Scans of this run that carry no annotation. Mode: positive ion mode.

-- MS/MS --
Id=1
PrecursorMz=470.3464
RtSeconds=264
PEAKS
115.0825	8;
158.1207	15;
166.0904	8;
231.1079	8;
233.0567	10;
233.0819	38;
261.1082	100;
262.1122	19;
263.1152	13;
264.2327	7;
274.1774	8;
294.1689	12;
295.2240	14;
297.2513	13;
312.2607	16;
315.2043	7;
407.1916	8;
414.2535	10;
453.3125	8;
468.2023	9;
468.3649	23;
470.3456	61

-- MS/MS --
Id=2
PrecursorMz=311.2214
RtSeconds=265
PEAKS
137.0996	15;
141.0910	16;
151.0811	24;
170.0574	17;
170.0765	26;
173.1272	21;
177.1307	22;
193.1182	19;
194.1223	15;
209.1148	26;
214.1638	15;
236.2025	24;
247.1998	29;
249.1764	18;
275.1747	24;
277.2083	23;
283.2244	15;
291.1998	26;
293.2141	100;
294.2142	34;
295.2207	17;
309.2339	18

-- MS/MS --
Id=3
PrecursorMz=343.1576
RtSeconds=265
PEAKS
94.0691	6;
95.0843	11;
105.0351	23;
137.0787	6;
163.0752	100;
164.0805	17;
168.0939	7;
170.1929	9;
171.0858	9;
200.1634	19;
202.1812	6;
214.1735	8;
219.1528	6;
226.1496	8;
228.1224	6;
291.1962	7;
295.2442	9;
325.1930	8;
341.0250	7;
341.1989	10;
341.2376	9;
341.2780	17

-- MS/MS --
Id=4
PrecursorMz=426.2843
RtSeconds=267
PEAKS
102.0518	79;
109.0720	39;
130.0397	42;
139.1170	53;
148.0622	68;
163.0865	40;
169.1172	40;
177.1626	41;
233.0763	58;
242.2169	72;
265.2551	48;
282.2675	55;
293.2121	41;
295.2350	60;
297.2470	49;
319.2169	47;
363.1244	41;
385.1629	41;
408.2842	59;
410.3069	43;
424.3008	94;
424.3264	100

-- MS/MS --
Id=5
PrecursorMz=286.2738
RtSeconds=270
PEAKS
97.1040	33;
113.0592	14;
125.0918	11;
133.1030	14;
139.0531	13;
153.1214	11;
181.1155	12;
191.1726	15;
201.0360	15;
226.2189	21;
227.2070	13;
233.1674	17;
234.1331	12;
251.1995	53;
256.0706	13;
266.2783	22;
267.0647	12;
268.1889	13;
284.2641	14;
284.2950	21;
284.7335	12;
286.2772	100

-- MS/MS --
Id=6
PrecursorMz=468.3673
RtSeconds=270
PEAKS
100.1206	2;
163.1046	2;
168.0685	2;
172.1035	2;
172.1320	13;
177.0766	2;
189.0983	2;
192.1431	2;
200.1632	3;
233.0805	4;
253.1441	2;
254.2122	11;
261.1136	15;
269.1909	2;
295.2253	3;
313.1915	2;
314.1817	3;
451.2858	3;
465.3542	3;
466.2448	2;
466.3340	8;
468.3669	100

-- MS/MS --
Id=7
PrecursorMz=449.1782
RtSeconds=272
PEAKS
105.0704	8;
137.0575	6;
158.1204	7;
164.0616	8;
164.1112	6;
211.1351	5;
233.0726	7;
264.2369	5;
276.1990	9;
288.2381	6;
307.2345	5;
316.1540	5;
333.0745	7;
333.1036	7;
336.2174	5;
365.2381	5;
446.2086	6;
447.1725	7;
447.2123	5;
447.2640	9;
447.3222	10;
449.1763	100

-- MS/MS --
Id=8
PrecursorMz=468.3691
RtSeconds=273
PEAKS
102.0524	3;
128.1399	4;
154.0982	2;
154.1250	4;
168.1357	3;
172.1327	5;
186.1496	7;
233.0817	4;
254.2202	3;
261.1095	19;
282.2101	2;
340.2657	3;
342.2163	2;
347.6500	2;
433.2725	2;
449.2679	2;
449.3241	2;
452.2646	3;
466.2803	5;
466.3339	5;
466.3454	5;
468.3671	100

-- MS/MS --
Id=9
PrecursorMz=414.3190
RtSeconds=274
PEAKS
115.0898	4;
149.1357	4;
189.1122	9;
224.2201	7;
226.1407	5;
226.1899	4;
226.2191	6;
241.1499	6;
242.2108	7;
256.1528	17;
257.1611	4;
258.1643	12;
295.1539	5;
295.2036	4;
337.2340	5;
395.2248	4;
396.2657	5;
398.2588	6;
398.3245	5;
412.2212	7;
412.3411	47;
414.3159	100

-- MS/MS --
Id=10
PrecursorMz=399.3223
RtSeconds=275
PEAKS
93.0708	11;
95.0830	15;
97.0924	15;
100.0421	21;
101.0257	12;
130.1300	14;
145.0919	12;
156.0994	13;
189.1603	12;
205.1389	12;
263.1875	12;
280.1901	12;
282.2709	21;
299.2934	13;
345.2005	11;
360.7459	11;
363.2664	11;
365.1889	11;
381.2211	17;
382.2572	32;
397.2117	23;
399.3203	100

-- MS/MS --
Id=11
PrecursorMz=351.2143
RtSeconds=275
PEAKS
79.0564	30;
160.0969	23;
165.1285	29;
175.1101	21;
219.0233	24;
221.1113	22;
225.1987	25;
236.0749	22;
268.1442	23;
273.0424	27;
273.1255	21;
279.2188	29;
289.2111	35;
309.2168	27;
314.1725	21;
314.2154	26;
327.1161	26;
332.1965	42;
333.2929	55;
346.0190	23;
349.1886	36;
351.2109	100

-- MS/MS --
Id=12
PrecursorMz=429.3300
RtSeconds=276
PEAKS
118.0828	12;
130.1267	31;
132.0662	17;
148.0613	14;
149.0656	17;
159.0628	12;
163.0719	33;
209.1156	14;
226.2186	15;
265.2370	13;
295.2278	16;
315.1227	17;
316.2151	11;
395.2207	15;
396.2937	14;
409.3440	13;
410.2341	16;
411.2767	22;
413.2278	18;
414.3214	25;
427.2659	53;
429.3267	100

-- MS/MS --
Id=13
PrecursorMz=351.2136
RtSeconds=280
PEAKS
94.0266	12;
117.0686	12;
129.0842	14;
139.1128	26;
145.1028	12;
199.0637	13;
205.1180	18;
205.1769	12;
234.0763	13;
315.2788	24;
317.1780	14;
317.2100	13;
318.2032	13;
331.2678	14;
332.1770	25;
332.2616	21;
333.2616	20;
333.2997	20;
335.0836	18;
349.1303	20;
349.1989	100;
349.2489	12

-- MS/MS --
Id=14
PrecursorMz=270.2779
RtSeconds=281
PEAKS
93.0694	14;
95.0853	23;
97.0704	17;
97.0911	16;
105.0349	13;
109.0600	12;
109.1046	20;
113.0538	17;
129.0860	14;
149.0465	21;
153.0866	17;
169.1151	21;
189.1729	17;
195.0921	24;
215.1846	12;
223.2014	14;
233.2145	20;
235.2405	29;
251.1987	80;
255.1369	14;
255.2429	15;
270.2756	100

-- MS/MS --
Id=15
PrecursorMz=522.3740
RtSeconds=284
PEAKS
93.0734	4;
126.0862	5;
173.1337	4;
216.1413	4;
253.1216	4;
263.2071	4;
268.2211	4;
300.2876	100;
301.2868	18;
336.2020	4;
374.1931	6;
387.1688	4;
442.2869	4;
442.3405	10;
486.3008	4;
487.3264	8;
504.3336	5;
506.2665	4;
519.3004	5;
520.3104	5;
520.3611	9;
522.3679	6

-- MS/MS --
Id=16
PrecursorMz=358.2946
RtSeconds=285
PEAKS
99.0489	14;
101.0544	12;
105.0282	33;
109.0996	12;
112.1114	14;
123.0787	14;
141.0966	12;
147.1120	12;
149.0630	12;
151.0629	14;
163.0766	100;
169.0872	22;
177.1434	12;
187.1044	20;
196.0509	12;
211.1003	15;
214.1447	12;
239.1547	15;
283.2183	12;
305.1786	13;
323.2737	13;
356.1931	12

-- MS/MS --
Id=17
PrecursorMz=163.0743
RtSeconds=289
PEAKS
105.0330	65;
163.0740	100

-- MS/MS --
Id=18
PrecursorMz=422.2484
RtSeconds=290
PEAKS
107.0853	7;
123.0773	7;
139.0345	8;
143.1060	9;
147.0835	8;
159.1287	7;
186.0821	8;
195.1781	8;
207.1144	9;
216.1241	7;
232.2063	8;
277.2485	8;
295.2238	9;
309.3799	7;
397.1562	7;
399.1416	9;
404.1476	7;
404.2376	11;
405.2495	8;
420.3023	12;
420.3412	9;
422.2514	100

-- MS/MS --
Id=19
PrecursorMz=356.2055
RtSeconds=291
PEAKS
107.0932	4;
126.0931	3;
151.0758	3;
163.0736	4;
168.1008	100;
169.1011	15;
178.1310	3;
181.1129	3;
189.0732	4;
189.1164	7;
201.1228	3;
207.1789	4;
210.1652	5;
275.1740	5;
318.2160	4;
318.2349	4;
320.1867	4;
327.7248	4;
336.2540	7;
338.2017	7;
339.2087	7;
354.2361	6

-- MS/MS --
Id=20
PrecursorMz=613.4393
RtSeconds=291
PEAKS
121.0998	4;
148.0591	4;
166.1270	4;
184.1343	25;
185.1312	4;
202.1441	17;
203.1412	5;
279.2344	6;
297.2357	6;
300.2882	21;
301.2919	5;
305.1594	4;
365.1359	68;
366.1416	15;
367.2380	4;
369.1478	5;
369.2220	4;
596.3707	4;
610.3499	4;
611.2552	5;
611.3142	5;
613.4402	100

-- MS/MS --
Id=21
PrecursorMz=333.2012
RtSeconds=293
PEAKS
107.0871	3;
125.0872	2;
145.0527	2;
149.0607	46;
150.0618	12;
197.0956	3;
215.1431	2;
229.1507	2;
231.0751	2;
243.1434	2;
243.1927	2;
261.2232	3;
275.1758	3;
277.2086	5;
279.2292	15;
280.2317	3;
289.2492	2;
297.1849	3;
297.2483	8;
315.1895	2;
329.1699	2;
333.2015	100

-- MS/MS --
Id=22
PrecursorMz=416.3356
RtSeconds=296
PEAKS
97.1022	23;
123.0475	27;
137.0937	24;
144.0953	26;
205.1470	25;
224.2131	24;
227.1234	25;
233.0825	27;
250.0549	23;
260.1114	27;
295.2219	30;
297.1834	30;
297.2419	23;
339.2401	51;
366.7479	25;
397.3453	23;
399.2169	24;
407.0410	28;
414.2252	35;
414.2743	31;
414.3185	100;
414.3585	58

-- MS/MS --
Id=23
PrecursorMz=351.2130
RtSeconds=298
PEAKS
97.0673	7;
133.0977	8;
163.1423	7;
168.0993	6;
173.1432	6;
179.1095	6;
190.0870	8;
191.1881	6;
222.1170	7;
225.0661	7;
234.1459	7;
237.1159	11;
250.2187	7;
308.2311	6;
315.2216	9;
331.2432	8;
332.2259	6;
333.2118	6;
343.1464	6;
349.2021	15;
349.2830	14;
351.2095	100

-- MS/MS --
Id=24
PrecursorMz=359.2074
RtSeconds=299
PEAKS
99.0835	14;
105.0214	15;
105.0687	10;
108.0821	10;
125.0951	34;
133.1053	10;
158.1076	10;
163.0749	100;
169.0175	11;
171.0895	11;
175.1553	12;
187.0983	11;
189.0897	18;
189.1082	18;
227.1389	9;
292.1976	12;
341.1888	52;
342.1906	10;
343.1982	9;
357.2223	12;
357.2512	11;
359.2027	37

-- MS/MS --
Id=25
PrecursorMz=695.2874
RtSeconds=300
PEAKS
295.2192	13;
337.1038	19;
339.1715	13;
347.1770	15;
351.2122	28;
352.2827	12;
353.1971	16;
353.2401	17;
365.1307	23;
366.2314	14;
379.2100	15;
380.2163	12;
381.1367	15;
381.1836	29;
381.2200	13;
383.2023	19;
401.1790	12;
635.2819	32;
636.2730	13;
692.4364	15;
693.4387	25;
695.2874	100

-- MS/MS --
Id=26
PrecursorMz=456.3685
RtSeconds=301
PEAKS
93.0670	2;
95.0845	21;
96.0889	4;
115.1371	3;
138.0916	7;
169.0562	2;
173.0968	3;
174.1095	26;
175.1157	7;
181.0926	2;
209.1140	4;
227.1222	2;
228.1420	3;
281.1464	2;
294.2102	2;
336.2325	2;
403.0788	2;
420.2683	2;
440.3548	2;
454.2561	2;
454.3101	4;
456.3691	100

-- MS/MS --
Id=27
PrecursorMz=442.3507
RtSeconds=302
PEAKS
99.0492	5;
102.0575	5;
148.0603	5;
181.1136	5;
227.1092	4;
233.0779	14;
254.2242	4;
261.2275	6;
275.1524	4;
284.1689	4;
293.1473	4;
293.2017	4;
311.2133	5;
324.2214	5;
422.2490	5;
423.2629	8;
425.2554	6;
425.3224	8;
440.2562	7;
440.3436	9;
440.3889	8;
442.3457	100

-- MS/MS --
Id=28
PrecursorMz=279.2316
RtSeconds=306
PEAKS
81.0608	6;
93.0726	11;
95.0846	30;
97.0961	6;
111.0856	6;
113.0649	6;
119.0915	8;
123.1204	9;
124.1238	6;
135.1215	9;
137.1363	6;
149.0621	6;
163.0745	9;
163.1034	11;
163.1519	6;
184.1228	6;
195.1341	8;
261.1752	6;
261.1999	7;
261.2246	14;
277.2130	15;
279.2333	100

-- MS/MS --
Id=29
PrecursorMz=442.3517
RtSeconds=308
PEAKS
133.1061	4;
148.0612	17;
151.0817	4;
233.0493	4;
233.0803	15;
234.0853	5;
259.0916	4;
269.1647	6;
279.2177	7;
293.2081	4;
295.2217	4;
422.2481	7;
424.2375	4;
424.2676	8;
424.3450	5;
426.2467	5;
426.2899	5;
427.2728	4;
440.2189	4;
440.2687	9;
440.3146	6;
442.3465	100

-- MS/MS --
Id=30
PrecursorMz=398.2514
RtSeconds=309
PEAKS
95.0562	25;
127.0766	22;
148.0687	38;
149.0638	42;
173.0950	30;
178.1677	31;
205.1897	26;
233.1769	28;
243.2024	23;
254.2162	40;
273.1044	25;
286.1127	26;
293.2458	22;
323.2318	25;
335.2023	22;
352.2584	23;
364.2906	23;
379.3130	26;
380.2741	30;
382.2587	65;
396.1955	26;
396.3482	100

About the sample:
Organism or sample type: Homo sapiens
MS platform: maXis
This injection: extract: 80% methanol; method: reverse phase C18, positive ESI, maXis II; clinical group: deceased; material: skin swab; treatment: decomposition of donor body outdoors
Dataset: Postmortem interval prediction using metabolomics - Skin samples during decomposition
